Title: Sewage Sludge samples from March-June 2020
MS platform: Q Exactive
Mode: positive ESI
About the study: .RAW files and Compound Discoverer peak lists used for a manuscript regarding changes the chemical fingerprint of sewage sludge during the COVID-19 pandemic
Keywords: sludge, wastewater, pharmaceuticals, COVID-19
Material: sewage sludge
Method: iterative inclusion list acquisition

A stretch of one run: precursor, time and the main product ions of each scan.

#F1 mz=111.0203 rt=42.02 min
-----
pic 55.055 / 7
pic 69.071 / 18
pic 78.995 / 6
pic 79.000 / 3
pic 88.005 / 46
pic 97.010 / 100
pic 106.015 / 16
pic 111.021 / 10
-----

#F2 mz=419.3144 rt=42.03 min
-----
pic 53.003 / 3
pic 57.071 / 58
pic 65.047 / 2
pic 71.086 / 100
pic 85.102 / 46
pic 113.097 / 6
pic 126.845 / 2
pic 127.148 / 3
pic 149.023 / 88
pic 293.175 / 3
pic 332.178 / 2
-----

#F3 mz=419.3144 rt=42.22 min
-----
pic 51.954 / 3
pic 56.065 / 3
pic 57.071 / 73
pic 71.086 / 100
pic 85.102 / 51
pic 113.096 / 18
pic 149.023 / 95
pic 190.092 / 4
pic 200.129 / 4
pic 293.174 / 6
pic 322.209 / 4
-----

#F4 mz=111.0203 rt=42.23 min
-----
pic 55.055 / 3
pic 69.071 / 7
pic 78.995 / 5
pic 88.005 / 45
pic 97.010 / 100
pic 106.015 / 17
pic 111.021 / 7
-----

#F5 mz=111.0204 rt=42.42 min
-----
pic 69.071 / 4
pic 78.995 / 6
pic 79.000 / 2
pic 88.005 / 56
pic 97.010 / 100
pic 106.015 / 22
pic 111.021 / 7
-----

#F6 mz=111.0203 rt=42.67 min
-----
pic 78.999 / 3
pic 88.005 / 52
pic 97.010 / 100
pic 106.015 / 16
-----

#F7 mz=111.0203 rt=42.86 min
-----
pic 69.071 / 2
pic 78.995 / 3
pic 79.000 / 3
pic 88.005 / 53
pic 97.010 / 100
pic 106.015 / 17
pic 111.021 / 5
-----

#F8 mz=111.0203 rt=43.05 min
-----
pic 69.071 / 3
pic 78.995 / 5
pic 79.000 / 2
pic 88.005 / 45
pic 97.010 / 100
pic 106.015 / 18
pic 111.021 / 6
-----

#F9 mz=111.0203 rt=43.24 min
-----
pic 69.071 / 2
pic 78.995 / 4
pic 88.005 / 43
pic 97.010 / 100
pic 106.015 / 18
pic 111.021 / 5
-----

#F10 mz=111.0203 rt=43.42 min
-----
pic 69.071 / 2
pic 78.995 / 4
pic 79.000 / 2
pic 88.005 / 47
pic 97.010 / 100
pic 106.015 / 18
pic 111.021 / 5
-----

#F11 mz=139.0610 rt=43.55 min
-----
pic 57.936 / 25
pic 69.046 / 65
pic 93.070 / 2
pic 98.962 / 3
pic 111.066 / 9
pic 112.051 / 4
pic 115.964 / 25
pic 116.972 / 100
pic 121.028 / 3
pic 121.040 / 3
pic 121.050 / 3
pic 139.061 / 81
-----

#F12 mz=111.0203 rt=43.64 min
-----
pic 69.070 / 2
pic 78.995 / 4
pic 79.000 / 3
pic 88.005 / 54
pic 97.010 / 100
pic 106.015 / 18
pic 111.021 / 6
-----

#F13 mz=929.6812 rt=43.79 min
-----
pic 92.013 / 18
pic 98.983 / 4
pic 140.824 / 5
pic 321.925 / 5
pic 419.497 / 5
pic 469.328 / 100
pic 483.343 / 90
pic 511.505 / 5
pic 681.211 / 8
-----

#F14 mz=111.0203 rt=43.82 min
-----
pic 69.071 / 3
pic 78.995 / 5
pic 79.000 / 4
pic 88.005 / 54
pic 97.010 / 100
pic 106.015 / 16
pic 111.021 / 8
-----

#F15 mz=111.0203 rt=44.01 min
-----
pic 78.995 / 5
pic 79.000 / 3
pic 88.005 / 48
pic 97.010 / 100
pic 106.015 / 20
pic 111.021 / 8
-----

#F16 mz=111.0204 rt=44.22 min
-----
pic 78.995 / 7
pic 79.000 / 2
pic 88.005 / 55
pic 97.010 / 100
pic 106.015 / 20
pic 111.021 / 8
-----

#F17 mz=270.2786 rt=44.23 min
-----
pic 50.548 / 6
pic 51.608 / 5
pic 54.850 / 6
pic 57.071 / 7
pic 60.045 / 20
pic 60.393 / 7
pic 62.422 / 6
pic 71.317 / 8
pic 76.240 / 8
pic 77.843 / 7
pic 83.845 / 7
pic 170.290 / 13
pic 236.462 / 8
pic 270.278 / 100
-----

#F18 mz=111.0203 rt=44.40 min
-----
pic 69.071 / 2
pic 78.995 / 3
pic 79.000 / 2
pic 88.005 / 37
pic 97.010 / 100
pic 106.015 / 23
pic 111.021 / 5
-----

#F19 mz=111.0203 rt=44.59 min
-----
pic 57.936 / 2
pic 78.995 / 4
pic 79.000 / 2
pic 88.005 / 51
pic 97.010 / 100
pic 106.015 / 19
pic 111.021 / 5
-----

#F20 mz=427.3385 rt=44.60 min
-----
pic 88.025 / 3
pic 149.983 / 4
pic 152.100 / 3
pic 212.844 / 3
pic 247.096 / 10
pic 321.903 / 4
pic 427.337 / 100
-----

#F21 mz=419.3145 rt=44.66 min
-----
pic 52.968 / 3
pic 57.071 / 63
pic 71.086 / 81
pic 85.102 / 47
pic 92.013 / 6
pic 121.028 / 5
pic 127.148 / 5
pic 149.023 / 100
pic 167.034 / 6
pic 280.923 / 4
pic 314.943 / 4
-----

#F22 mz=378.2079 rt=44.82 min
-----
pic 92.015 / 4
pic 165.036 / 6
pic 179.052 / 5
pic 186.982 / 4
pic 193.067 / 4
pic 257.082 / 7
pic 333.151 / 16
pic 335.166 / 40
pic 337.181 / 53
pic 353.176 / 10
pic 354.248 / 4
pic 355.192 / 100
pic 357.717 / 4
-----

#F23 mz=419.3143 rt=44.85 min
-----
pic 57.071 / 59
pic 71.086 / 100
pic 85.102 / 50
pic 113.096 / 3
pic 127.148 / 3
pic 137.060 / 8
pic 149.023 / 89
pic 167.033 / 3
pic 177.091 / 4
pic 191.107 / 2
pic 275.162 / 2
-----

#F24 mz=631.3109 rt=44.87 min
-----
pic 83.011 / 22
pic 92.012 / 8
pic 165.088 / 6
pic 179.104 / 11
pic 194.127 / 23
pic 209.114 / 6
pic 225.091 / 41
pic 285.112 / 9
pic 339.158 / 7
pic 363.366 / 5
pic 367.190 / 11
pic 631.312 / 100
-----

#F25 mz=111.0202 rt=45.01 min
-----
pic 78.995 / 4
pic 79.000 / 2
pic 88.005 / 52
pic 97.010 / 100
pic 106.015 / 15
pic 111.021 / 6
-----

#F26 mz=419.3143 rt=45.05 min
-----
pic 53.003 / 3
pic 57.034 / 3
pic 57.071 / 60
pic 68.947 / 2
pic 71.086 / 98
pic 85.102 / 51
pic 92.013 / 6
pic 149.023 / 100
pic 152.185 / 3
pic 167.034 / 4
pic 201.099 / 3
-----

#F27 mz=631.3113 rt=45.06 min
-----
pic 83.011 / 20
pic 92.013 / 5
pic 179.105 / 10
pic 184.999 / 4
pic 194.128 / 19
pic 209.114 / 6
pic 225.092 / 31
pic 240.115 / 8
pic 285.113 / 8
pic 333.845 / 4
pic 339.161 / 4
pic 341.854 / 4
pic 367.189 / 8
pic 374.131 / 4
pic 534.752 / 4
pic 631.312 / 100
-----

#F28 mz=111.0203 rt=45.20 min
-----
pic 78.995 / 3
pic 79.000 / 3
pic 88.005 / 54
pic 97.010 / 100
pic 106.015 / 20
pic 111.021 / 5
-----

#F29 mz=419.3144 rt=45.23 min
-----
pic 53.003 / 4
pic 57.071 / 72
pic 71.086 / 100
pic 85.102 / 40
pic 92.991 / 5
pic 113.096 / 5
pic 149.023 / 96
pic 167.034 / 5
pic 215.259 / 5
pic 230.146 / 5
pic 335.107 / 5
pic 386.416 / 5
-----

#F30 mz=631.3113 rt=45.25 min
-----
pic 83.011 / 14
pic 92.011 / 6
pic 96.995 / 3
pic 131.898 / 3
pic 137.057 / 4
pic 151.109 / 4
pic 165.088 / 4
pic 179.104 / 7
pic 194.128 / 17
pic 209.115 / 6
pic 225.092 / 30
pic 284.105 / 6
pic 285.113 / 8
pic 338.332 / 3
pic 367.189 / 10
pic 631.311 / 100
-----

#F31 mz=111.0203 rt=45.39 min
-----
pic 78.995 / 3
pic 79.000 / 3
pic 87.005 / 2
pic 88.005 / 47
pic 97.010 / 100
pic 106.015 / 19
pic 111.021 / 5
-----

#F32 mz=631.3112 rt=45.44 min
-----
pic 83.011 / 16
pic 92.009 / 3
pic 92.014 / 3
pic 151.109 / 3
pic 165.089 / 6
pic 166.829 / 2
pic 179.104 / 7
pic 186.982 / 2
pic 194.127 / 15
pic 209.116 / 6
pic 225.092 / 22
pic 240.115 / 3
pic 284.107 / 3
pic 285.113 / 8
pic 355.762 / 3
pic 367.192 / 6
pic 519.189 / 4
pic 631.312 / 100
-----

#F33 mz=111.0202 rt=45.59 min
-----
pic 78.995 / 4
pic 87.005 / 2
pic 88.005 / 50
pic 97.010 / 100
pic 106.015 / 19
pic 111.021 / 4
-----

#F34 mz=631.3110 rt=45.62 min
-----
pic 83.011 / 12
pic 92.009 / 4
pic 92.014 / 5
pic 93.918 / 3
pic 95.907 / 3
pic 124.049 / 3
pic 179.105 / 6
pic 180.898 / 4
pic 194.128 / 17
pic 209.114 / 6
pic 225.092 / 24
pic 240.116 / 4
pic 265.891 / 3
pic 280.890 / 3
pic 285.113 / 6
pic 367.191 / 5
pic 519.186 / 5
pic 631.312 / 100
-----

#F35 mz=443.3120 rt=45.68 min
-----
pic 137.158 / 6
pic 194.973 / 12
pic 209.249 / 6
pic 212.984 / 11
pic 214.929 / 6
pic 259.830 / 6
pic 306.349 / 6
pic 358.144 / 13
pic 443.311 / 100
-----

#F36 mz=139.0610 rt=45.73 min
-----
pic 57.936 / 21
pic 69.045 / 61
pic 98.962 / 3
pic 111.067 / 9
pic 112.051 / 5
pic 115.964 / 21
pic 116.972 / 100
pic 121.039 / 3
pic 121.051 / 5
pic 133.974 / 2
pic 139.061 / 81
-----

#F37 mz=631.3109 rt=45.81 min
-----
pic 83.011 / 15
pic 92.010 / 4
pic 144.161 / 3
pic 151.108 / 3
pic 165.089 / 4
pic 179.104 / 5
pic 194.127 / 13
pic 203.763 / 3
pic 209.115 / 5
pic 220.193 / 3
pic 225.092 / 22
pic 240.116 / 4
pic 243.103 / 3
pic 251.946 / 3
pic 254.862 / 3
pic 284.105 / 5
pic 285.113 / 7
pic 367.190 / 3
pic 403.218 / 4
pic 631.311 / 100
-----

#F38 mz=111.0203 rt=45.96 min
-----
pic 78.995 / 3
pic 87.005 / 3
pic 88.005 / 42
pic 97.010 / 100
pic 106.015 / 22
pic 111.021 / 4
-----

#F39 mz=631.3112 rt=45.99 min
-----
pic 55.912 / 1
pic 83.011 / 14
pic 92.036 / 1
pic 127.826 / 2
pic 137.057 / 1
pic 151.073 / 3
pic 151.109 / 2
pic 165.089 / 4
pic 179.104 / 9
pic 194.127 / 17
pic 209.115 / 4
pic 225.091 / 25
pic 225.113 / 2
pic 240.116 / 5
pic 243.104 / 2
pic 284.105 / 3
pic 285.113 / 7
pic 339.160 / 3
pic 367.191 / 5
pic 396.233 / 2
pic 519.187 / 3
pic 631.312 / 100
-----

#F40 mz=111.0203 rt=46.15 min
-----
pic 78.995 / 3
pic 79.000 / 2
pic 87.005 / 2
pic 88.005 / 51
pic 97.010 / 100
pic 106.015 / 21
pic 111.021 / 6
-----

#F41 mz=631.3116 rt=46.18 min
-----
pic 83.011 / 14
pic 92.011 / 2
pic 137.057 / 1
pic 151.109 / 4
pic 165.089 / 5
pic 179.104 / 7
pic 193.121 / 2
pic 194.127 / 15
pic 209.114 / 5
pic 212.140 / 2
pic 225.092 / 21
pic 240.116 / 3
pic 284.105 / 3
pic 285.113 / 6
pic 339.159 / 2
pic 367.192 / 5
pic 519.188 / 4
pic 619.926 / 2
pic 631.312 / 100
-----

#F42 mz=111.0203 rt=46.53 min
-----
pic 78.995 / 4
pic 79.000 / 3
pic 87.005 / 3
pic 88.005 / 51
pic 97.010 / 100
pic 106.015 / 19
pic 111.021 / 5
-----

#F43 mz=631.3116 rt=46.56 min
-----
pic 83.011 / 21
pic 91.883 / 3
pic 92.009 / 5
pic 92.015 / 5
pic 151.109 / 4
pic 165.089 / 6
pic 170.053 / 3
pic 179.104 / 13
pic 194.127 / 21
pic 209.116 / 7
pic 225.092 / 44
pic 225.972 / 3
pic 240.115 / 6
pic 285.114 / 11
pic 367.189 / 6
pic 519.189 / 6
pic 631.312 / 100
-----

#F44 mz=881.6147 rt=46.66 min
-----
pic 92.013 / 12
pic 97.958 / 5
pic 112.887 / 5
pic 681.247 / 11
pic 758.480 / 7
pic 881.617 / 100
-----

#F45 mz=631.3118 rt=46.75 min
-----
pic 83.011 / 15
pic 92.010 / 11
pic 92.016 / 3
pic 140.995 / 4
pic 156.811 / 3
pic 179.105 / 8
pic 194.127 / 20
pic 209.114 / 4
pic 225.091 / 46
pic 240.115 / 7
pic 268.071 / 3
pic 285.113 / 8
pic 348.668 / 4
pic 367.189 / 7
pic 519.187 / 5
pic 631.312 / 100
-----

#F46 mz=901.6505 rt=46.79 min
-----
pic 83.964 / 6
pic 92.011 / 15
pic 441.295 / 8
pic 455.312 / 85
pic 469.329 / 100
pic 508.417 / 7
pic 681.206 / 9
-----

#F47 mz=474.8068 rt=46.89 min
-----
pic 57.071 / 100
pic 71.086 / 75
pic 85.102 / 62
pic 99.117 / 5
pic 105.034 / 11
pic 141.000 / 4
pic 149.023 / 79
pic 234.773 / 5
pic 263.198 / 4
-----

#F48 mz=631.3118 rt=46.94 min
-----
pic 70.952 / 4
pic 83.011 / 17
pic 92.012 / 13
pic 122.142 / 4
pic 128.087 / 4
pic 165.088 / 6
pic 179.104 / 11
pic 194.128 / 17
pic 209.115 / 5
pic 221.034 / 4
pic 225.092 / 33
pic 225.991 / 4
pic 240.115 / 6
pic 280.135 / 4
pic 285.114 / 5
pic 339.158 / 5
pic 395.044 / 4
pic 631.312 / 100
-----

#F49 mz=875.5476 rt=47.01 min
-----
pic 75.035 / 2
pic 92.011 / 4
pic 157.051 / 3
pic 158.049 / 3
pic 174.196 / 3
pic 317.085 / 15
pic 429.210 / 100
pic 469.328 / 47
-----

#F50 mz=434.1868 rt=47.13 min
-----
pic 57.071 / 58
pic 58.074 / 8
pic 71.086 / 100
pic 72.090 / 18
pic 85.102 / 52
pic 86.105 / 11
pic 92.009 / 8
pic 92.014 / 13
pic 149.023 / 73
pic 150.027 / 23
pic 164.931 / 15
pic 177.004 / 5
pic 210.917 / 30
pic 238.913 / 17
pic 259.016 / 6
pic 378.313 / 7
-----

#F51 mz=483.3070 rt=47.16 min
-----
pic 64.951 / 29
pic 92.012 / 41
pic 155.143 / 32
pic 311.900 / 38
pic 329.172 / 100
-----

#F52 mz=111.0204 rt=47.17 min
-----
pic 78.995 / 4
pic 87.005 / 4
pic 88.005 / 50
pic 92.009 / 2
pic 92.015 / 3
pic 97.010 / 100
pic 106.015 / 21
pic 111.020 / 6
-----

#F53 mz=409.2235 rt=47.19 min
-----
pic 51.037 / 2
pic 57.071 / 20
pic 61.956 / 2
pic 71.086 / 22
pic 72.090 / 4
pic 78.968 / 5
pic 80.964 / 14
pic 96.912 / 3
pic 106.962 / 4
pic 108.958 / 6
pic 108.978 / 4
pic 110.974 / 17
pic 136.972 / 19
pic 137.975 / 6
pic 138.968 / 100
pic 166.964 / 3
pic 182.978 / 12
pic 183.979 / 8
pic 184.973 / 61
-----

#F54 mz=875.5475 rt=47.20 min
-----
pic 317.085 / 17
pic 429.210 / 100
pic 469.328 / 52
-----

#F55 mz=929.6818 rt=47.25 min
-----
pic 455.314 / 11
pic 469.328 / 91
pic 483.346 / 100
pic 497.360 / 6
pic 630.106 / 5
pic 681.175 / 9
-----

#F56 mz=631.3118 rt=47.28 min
-----
pic 69.985 / 6
pic 83.011 / 19
pic 92.012 / 11
pic 158.946 / 8
pic 179.104 / 10
pic 194.128 / 22
pic 209.115 / 9
pic 225.092 / 30
pic 324.284 / 7
pic 537.517 / 8
pic 631.311 / 100
-----

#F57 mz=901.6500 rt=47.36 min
-----
pic 92.011 / 13
pic 441.503 / 8
pic 455.312 / 87
pic 469.328 / 100
pic 509.875 / 7
pic 533.370 / 7
pic 551.070 / 7
pic 681.204 / 9
-----

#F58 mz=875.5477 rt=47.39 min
-----
pic 92.013 / 3
pic 182.899 / 3
pic 317.085 / 25
pic 347.115 / 3
pic 429.209 / 100
pic 469.327 / 55
pic 681.253 / 4
-----

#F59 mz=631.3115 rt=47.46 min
-----
pic 55.073 / 7
pic 60.891 / 7
pic 74.931 / 8
pic 83.011 / 11
pic 89.928 / 8
pic 92.014 / 12
pic 179.103 / 9
pic 194.128 / 18
pic 225.092 / 33
pic 285.112 / 12
pic 426.003 / 8
pic 461.565 / 8
pic 546.863 / 9
pic 547.930 / 10
pic 631.310 / 100
-----

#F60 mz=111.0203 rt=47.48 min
-----
pic 78.995 / 5
pic 87.004 / 3
pic 88.005 / 54
pic 97.010 / 100
pic 106.015 / 21
pic 111.021 / 7
-----

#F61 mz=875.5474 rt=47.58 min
-----
pic 92.009 / 7
pic 92.014 / 7
pic 171.895 / 5
pic 255.247 / 5
pic 317.085 / 22
pic 429.210 / 100
pic 469.327 / 58
pic 566.444 / 6
pic 681.222 / 10
pic 813.828 / 6
-----

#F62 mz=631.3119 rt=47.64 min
-----
pic 51.068 / 5
pic 83.011 / 11
pic 194.128 / 12
pic 225.091 / 25
pic 299.056 / 8
pic 631.311 / 100
-----

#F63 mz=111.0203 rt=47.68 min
-----
pic 78.995 / 5
pic 87.005 / 3
pic 88.005 / 43
pic 97.010 / 100
pic 106.015 / 23
pic 111.021 / 6
-----
